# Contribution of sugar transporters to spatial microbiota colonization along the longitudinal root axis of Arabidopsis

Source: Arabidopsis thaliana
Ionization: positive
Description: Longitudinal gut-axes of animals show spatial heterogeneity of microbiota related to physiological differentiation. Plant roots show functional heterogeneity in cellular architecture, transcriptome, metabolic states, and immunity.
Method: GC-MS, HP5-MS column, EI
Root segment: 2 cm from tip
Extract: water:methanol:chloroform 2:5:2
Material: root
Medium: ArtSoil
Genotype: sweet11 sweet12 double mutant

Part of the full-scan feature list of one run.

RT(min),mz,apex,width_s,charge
9.11,100.9,2.0e3,2,-
9.14,85.1,5.9e3,1,-
9.14,83.0,2.0e3,2,-
9.14,203.0,1.9e3,1,-
9.14,99.1,1.6e3,2,-
9.14,185.0,1.4e3,2,-
9.14,71.1,8.0e3,2,-
9.14,113.1,3.5e3,1,-
9.14,70.0,2.2e3,2,-
9.14,84.0,1.9e3,2,-
9.14,239.0,1.8e3,1,-
9.14,155.0,1.4e3,2,-
9.14,201.1,1.3e3,1,-
9.14,255.0,1.3e3,2,-
9.14,131.0,1.0e4,2,-
9.14,254.1,3.7e3,2,-
9.15,100.0,1.3e3,3,-
9.16,180.0,2.8e3,2,1
9.17,140.0,1.4e3,3,-
9.20,129.0,2.1e3,2,-
9.21,341.0,1.3e3,1,1
9.21,146.1,1.3e3,1,-
9.22,221.0,1.3e3,1,-
9.22,183.0,2.0e3,2,-
9.24,85.0,2.0e3,2,-
9.24,71.0,2.2e3,3,-
9.26,116.0,3.7e3,2,-
9.26,178.9,2.5e3,2,1
9.26,129.0,2.2e3,2,-
9.27,100.0,4.3e3,2,-
9.27,202.0,2.8e3,1,1
9.27,186.0,1.9e3,1,-
9.27,144.0,1.7e3,1,-
9.27,200.0,1.3e3,1,-
9.27,227.1,1.1e4,1,1
9.28,133.0,4.0e3,2,-
9.28,292.1,9.2e3,1,1
9.28,205.1,4.4e3,1,-
9.28,102.0,2.9e3,2,-
9.29,103.0,5.5e3,2,-
9.29,307.1,1.6e3,1,1
9.29,183.0,1.6e3,2,-
9.29,117.0,5.1e3,2,-
9.29,119.0,1.8e3,2,-
9.29,101.0,3.6e3,2,-
9.29,118.0,1.3e3,5,-
9.30,222.0,2.0e3,2,1
9.30,341.0,2.4e3,2,1
9.30,95.0,1.5e3,2,-
9.31,89.0,1.4e3,3,-
9.32,86.0,2.3e3,2,-
9.33,285.1,5.8e3,1,1
9.33,174.1,3.0e3,1,-
9.33,227.0,1.3e3,2,-
9.35,241.1,8.8e3,1,1
9.35,255.1,4.6e3,2,-
9.35,256.1,4.3e3,1,1
9.35,99.0,3.6e3,2,-
9.36,113.0,1.9e3,2,-
9.37,143.0,3.1e3,1,-
9.38,115.0,1.9e3,2,-
9.42,103.0,4.7e3,2,-
9.42,205.0,1.5e3,1,1
9.42,191.0,1.9e3,2,-
9.43,171.0,1.4e3,2,-
9.45,281.0,6.2e3,2,1
9.45,266.9,5.9e3,1,1
9.45,355.1,5.9e3,1,1
9.45,443.1,5.5e3,1,1
9.46,217.1,2.7e3,1,1
9.48,225.1,1.6e3,2,-
9.51,132.0,1.0e4,1,-
9.51,187.1,2.2e3,2,1
9.51,105.0,2.2e3,2,-
9.51,61.0,2.0e3,2,-
9.51,119.0,1.8e3,2,-
9.51,81.1,6.8e3,2,-
9.51,171.1,2.8e3,2,-
9.51,143.1,2.2e3,2,-
9.51,141.1,2.2e3,2,-
9.51,93.0,1.5e3,3,-
9.51,67.0,8.0e3,2,-
9.51,86.0,4.3e3,2,-
9.51,153.1,2.4e3,1,-
9.51,100.0,1.9e3,2,-
9.51,101.0,1.8e3,3,-
9.51,185.1,1.5e3,2,-
9.51,139.1,1.5e3,2,-
9.52,157.1,7.0e3,2,1
9.52,68.1,2.9e3,2,-
9.53,240.0,1.4e3,2,-
9.55,241.0,9.0e3,1,1
9.55,256.0,2.7e3,1,1
9.59,151.0,2.3e3,2,-
9.60,193.0,9.7e3,2,1
9.60,119.0,7.6e3,2,1
9.60,91.0,3.3e3,2,-
9.60,72.1,4.6e3,2,-
9.60,102.0,3.2e3,2,-
9.60,208.0,2.8e3,2,-
9.60,158.0,1.9e3,2,-
9.60,105.0,1.8e3,2,-
9.60,129.0,1.5e3,2,-
9.60,117.0,8.9e3,2,-
9.60,132.0,8.4e3,2,-
9.60,114.1,8.1e3,1,-
9.60,103.0,7.9e3,2,-
9.60,101.0,6.7e3,2,-
9.60,130.0,6.6e3,2,-
9.60,190.1,5.6e3,1,-
9.60,115.0,4.8e3,2,-
9.60,217.1,4.2e3,2,-
9.60,174.0,4.1e3,2,-
9.60,146.1,3.8e3,1,-
9.60,163.0,3.1e3,2,1
9.60,172.0,2.6e3,2,-
9.60,86.0,2.4e3,2,-
9.60,85.0,2.2e3,2,-
9.60,118.0,2.2e3,2,-
9.60,144.0,2.2e3,2,-
9.60,89.0,1.9e3,2,-
9.60,87.0,1.6e3,2,-
9.60,99.0,1.5e3,2,-
9.60,88.0,1.5e3,1,-
9.60,175.0,1.5e3,2,-
9.60,202.0,1.5e3,2,-
9.61,191.0,3.1e3,2,-
9.61,70.0,2.4e3,2,-
9.61,135.0,1.8e3,2,-
9.61,103.9,1.3e3,2,-
9.61,71.0,1.9e3,3,-
9.61,173.1,1.7e3,2,-
9.61,61.0,1.6e3,2,-
9.64,230.1,3.6e3,1,-
9.64,222.0,1.4e3,1,-
9.64,443.1,1.3e3,2,-
9.65,221.0,4.7e3,2,-
9.65,281.0,2.7e3,1,-
9.65,84.0,1.8e3,2,-
9.65,215.1,1.8e3,2,-
9.65,154.0,1.4e3,1,-
9.65,266.9,1.9e3,2,-
9.65,355.0,1.9e3,2,1
9.65,255.0,1.7e3,2,-
9.67,129.0,3.3e3,2,-
9.71,243.0,1.5e3,1,1
9.72,202.0,2.0e3,1,-
9.72,179.0,1.6e3,2,1
9.72,102.0,1.3e3,2,-
9.72,100.0,1.4e3,4,-
9.75,128.0,2.4e3,2,-
9.75,111.0,3.3e3,1,-
9.75,157.0,2.9e3,2,-
9.75,115.0,2.1e3,2,-
9.75,129.0,1.3e3,3,-
9.76,101.0,2.1e3,2,-
9.76,247.0,2.5e3,1,1
9.76,116.0,1.6e3,2,-
9.77,198.0,1.9e3,1,-
9.79,136.0,1.4e3,2,-
9.80,95.0,1.6e3,2,-
9.80,92.9,1.3e3,2,-
9.81,240.0,4.0e3,2,1
9.81,255.0,1.4e3,2,1
9.81,253.9,1.3e3,2,-
9.81,221.1,5.7e3,2,-
9.81,266.9,1.6e3,2,-
9.81,281.0,2.5e3,2,-
9.81,355.0,1.7e3,2,-
9.81,222.0,1.7e3,1,-
9.81,443.1,1.4e3,2,1
9.82,117.1,9.4e3,2,-
9.82,306.1,3.8e3,2,1
9.82,233.1,2.3e3,2,-
9.82,116.0,1.6e3,2,-
9.82,143.0,2.6e3,2,-
9.82,234.0,2.3e3,1,1
9.82,118.0,1.8e3,2,-
9.83,71.0,1.4e3,2,-
9.83,145.1,9.4e3,2,-
9.83,111.1,4.2e3,1,-
9.83,146.1,2.1e3,2,-
9.83,219.1,1.8e3,2,-
9.83,303.1,1.9e3,2,1
9.83,185.0,1.3e3,1,-
9.83,275.1,1.3e3,1,-
9.89,171.0,4.7e3,2,-
9.89,172.1,2.4e3,2,-
9.89,159.0,2.3e3,2,-
9.90,133.0,8.5e3,2,-
9.90,230.1,3.5e3,2,-
9.90,115.0,3.0e3,2,-
9.90,186.1,2.2e3,2,-
9.90,217.1,2.0e3,2,-
9.90,160.0,1.9e3,1,-
9.90,231.0,1.8e3,2,-
9.90,135.0,1.4e3,2,-
9.90,156.0,1.4e3,3,-
9.90,203.1,1.1e4,1,-
9.90,131.0,1.0e4,2,-
9.90,202.1,9.6e3,1,-
9.90,130.0,9.1e3,2,-
9.90,320.1,8.9e3,2,1
9.90,132.0,6.1e3,2,-
9.90,72.1,4.6e3,2,-
9.90,204.0,4.1e3,2,-
9.90,114.0,4.0e3,1,-
9.90,86.1,3.7e3,2,-
9.90,191.0,3.5e3,2,1
9.90,146.0,2.8e3,2,-
9.90,174.0,2.8e3,1,1
9.90,116.0,2.0e3,2,-
9.90,158.0,1.9e3,2,-
9.90,205.0,1.7e3,1,-
9.90,216.1,1.6e3,1,-
9.90,188.0,1.5e3,2,-
9.90,150.0,1.3e3,2,-
9.90,126.0,3.3e3,3,-
9.90,112.0,2.4e3,2,-
9.90,140.1,1.7e3,2,-
9.91,99.1,5.1e3,2,-
9.91,70.1,4.7e3,2,-
9.91,84.0,4.0e3,2,-
9.91,113.1,3.5e3,2,-
9.91,98.1,3.5e3,2,-
9.91,141.1,1.9e3,2,-
9.91,155.1,1.7e3,2,-
9.91,87.0,5.4e3,2,-
9.91,83.0,4.5e3,2,-
9.91,97.0,3.6e3,2,-
9.91,198.2,3.3e3,1,-
9.91,154.0,2.3e3,2,-
9.91,173.0,1.7e3,2,-
9.91,228.1,6.2e3,1,1
9.91,89.0,4.2e3,2,-
9.91,157.0,3.0e3,2,-
9.92,96.0,1.4e3,2,-
9.93,142.1,3.2e3,2,-
9.94,268.0,1.8e3,2,-
9.95,174.0,2.5e3,2,1
9.96,96.0,1.6e3,2,-
9.96,228.0,1.4e3,2,-
9.97,128.0,2.2e3,2,-
9.98,231.0,1.3e3,3,-
9.98,153.0,2.3e3,1,-
9.98,68.0,1.4e3,2,-
9.99,337.1,3.7e3,2,1
9.99,181.1,2.8e3,1,1
9.99,156.0,2.6e3,2,-
9.99,238.0,1.6e3,2,-
9.99,352.1,1.3e3,2,1
9.99,283.1,5.8e3,2,1
9.99,355.0,7.8e3,2,1
9.99,191.0,3.3e3,2,1
9.99,204.0,1.6e3,2,-
9.99,116.0,1.4e3,2,-
9.99,233.0,1.4e3,2,-
9.99,267.0,9.1e3,1,1
9.99,261.1,5.0e3,1,1
9.99,443.1,3.6e3,2,-
9.99,158.0,3.5e3,2,-
9.99,204.9,1.6e3,2,-
9.99,186.0,1.3e3,2,-
10.00,97.0,2.2e3,4,-
10.00,444.1,1.8e3,2,-
10.00,239.1,5.4e3,2,1
10.00,254.1,3.5e3,1,-
10.01,146.1,3.3e3,4,-
10.01,217.0,1.5e3,2,-
10.03,72.1,9.1e3,2,-
10.03,114.1,6.9e3,2,-
10.03,103.0,3.4e3,4,-
10.03,71.0,2.4e3,5,-
10.03,255.0,1.4e3,2,-
10.04,128.1,5.4e3,2,-
10.04,143.1,4.8e3,2,1
10.04,111.1,4.6e3,2,-
10.04,303.1,2.5e3,2,1
10.04,95.0,2.3e3,2,-
10.04,219.0,2.2e3,2,-
10.04,169.0,1.3e3,2,-
10.04,115.0,2.0e3,3,-
10.04,185.0,1.4e3,2,-
10.04,117.0,3.6e3,4,-
10.05,100.0,3.0e3,2,-
10.05,243.1,3.9e3,2,1
10.05,213.0,1.3e3,3,-
10.05,224.0,1.6e3,2,1
10.05,174.0,1.3e3,2,-
10.06,156.0,1.9e3,2,-
10.06,181.0,2.4e3,2,-
10.06,139.0,2.2e3,2,-
10.06,337.1,1.5e3,1,1
10.06,283.1,1.3e3,2,-
10.07,220.1,1.0e4,2,1
10.07,102.0,2.4e3,2,-
10.07,275.1,1.5e3,2,1
10.07,130.0,7.1e3,2,-
10.07,154.0,2.4e3,2,-
10.08,129.1,6.2e3,2,-
10.08,83.0,1.9e3,2,-
10.08,143.1,4.4e3,2,-
10.08,141.1,3.9e3,2,-
10.08,159.1,3.3e3,2,-
10.08,125.0,1.9e3,2,-
10.08,104.0,2.4e3,2,-
10.08,97.0,2.3e3,2,-
10.09,61.0,1.6e3,3,-
10.09,160.0,1.6e3,3,-
10.11,88.9,1.3e3,2,-
10.13,159.0,1.6e3,2,-
10.14,143.0,2.9e3,2,-
10.14,141.0,1.8e3,2,-
10.14,88.0,1.6e3,2,-
10.14,129.0,2.1e3,2,-
10.14,97.0,2.0e3,2,-
10.14,115.0,1.5e3,4,-
10.14,219.1,3.9e3,2,-
10.14,85.9,1.8e3,2,-
10.14,220.0,1.5e3,1,-
10.15,103.0,6.2e3,2,-
10.15,229.0,5.2e3,2,1
10.15,85.0,1.8e3,3,-
10.16,71.1,2.1e3,4,-
10.17,72.0,3.4e3,2,-
10.17,128.0,1.5e3,2,-
10.17,114.1,4.7e3,2,-
10.21,299.0,1.5e3,3,1
10.21,140.0,1.4e3,2,-
10.21,185.1,1.7e3,2,-
10.21,129.1,2.5e3,2,-
10.22,144.0,2.9e3,2,-
10.22,70.0,2.0e3,2,-
10.22,132.0,1.9e3,3,-
10.22,245.0,7.5e3,2,1
10.22,234.1,4.2e3,1,1
10.22,100.0,2.9e3,2,-
10.22,202.0,2.8e3,1,-
10.22,146.1,2.8e3,2,-
10.22,220.0,2.4e3,1,-
10.22,262.0,2.1e3,1,1
10.22,159.1,2.0e3,2,-
10.22,61.0,1.5e3,3,-
10.24,214.1,1.7e3,1,1
10.24,102.0,4.5e3,2,-
10.24,125.0,1.9e3,2,-
10.25,218.1,2.0e3,2,1
10.25,101.0,1.4e3,2,-
10.26,258.0,3.4e3,2,1
10.26,143.0,1.4e3,3,-
10.26,243.0,2.4e3,2,-
10.26,227.0,1.5e3,2,-
10.27,228.0,3.2e3,2,1
10.28,211.0,2.0e3,2,-
10.28,241.0,1.5e3,3,-
10.29,174.1,6.7e3,2,1
10.29,248.1,6.6e3,2,1
10.29,290.1,2.1e3,2,1
10.29,86.0,1.4e3,2,-
10.33,129.0,2.3e3,2,-
10.33,185.1,1.9e3,2,-
10.33,257.0,1.7e3,2,1
10.36,350.1,1.5e3,2,1
10.37,142.0,1.9e3,2,-
10.38,159.0,2.7e3,2,-
10.39,132.0,1.8e3,2,-
10.39,101.0,1.4e3,2,-
10.39,129.0,2.8e3,2,-
10.39,70.0,1.5e3,2,-
10.39,146.0,1.5e3,2,-
10.40,227.0,1.3e3,2,-
10.44,257.1,5.4e3,1,-
10.45,142.0,3.4e3,2,-
10.45,85.0,2.2e3,2,-
10.46,71.0,2.0e3,2,-
10.46,258.1,2.6e3,2,-
10.50,156.0,2.4e3,2,-
10.51,117.0,7.1e3,2,-
10.51,229.1,8.9e3,2,1
10.51,129.0,3.2e3,2,-
10.51,132.0,3.2e3,2,-
10.51,83.0,1.6e3,2,-
10.51,145.0,1.5e3,2,-
10.52,146.0,1.8e3,4,-
10.52,185.0,1.4e3,2,-
10.52,118.0,1.3e3,2,-
10.52,201.0,1.3e3,2,-
10.54,218.1,3.8e3,2,1
10.54,142.0,3.3e3,2,-
10.55,99.0,1.7e3,3,-
10.56,71.0,3.1e3,3,-
10.56,85.1,2.9e3,3,-
10.56,102.0,1.3e3,2,-
10.56,113.0,1.3e3,3,-
10.56,103.0,2.5e3,4,-
10.57,116.0,1.4e3,2,-
10.57,70.0,2.6e3,3,-
10.57,224.1,9.2e3,1,1
10.57,337.1,2.9e3,2,1
10.57,82.0,1.9e3,1,-
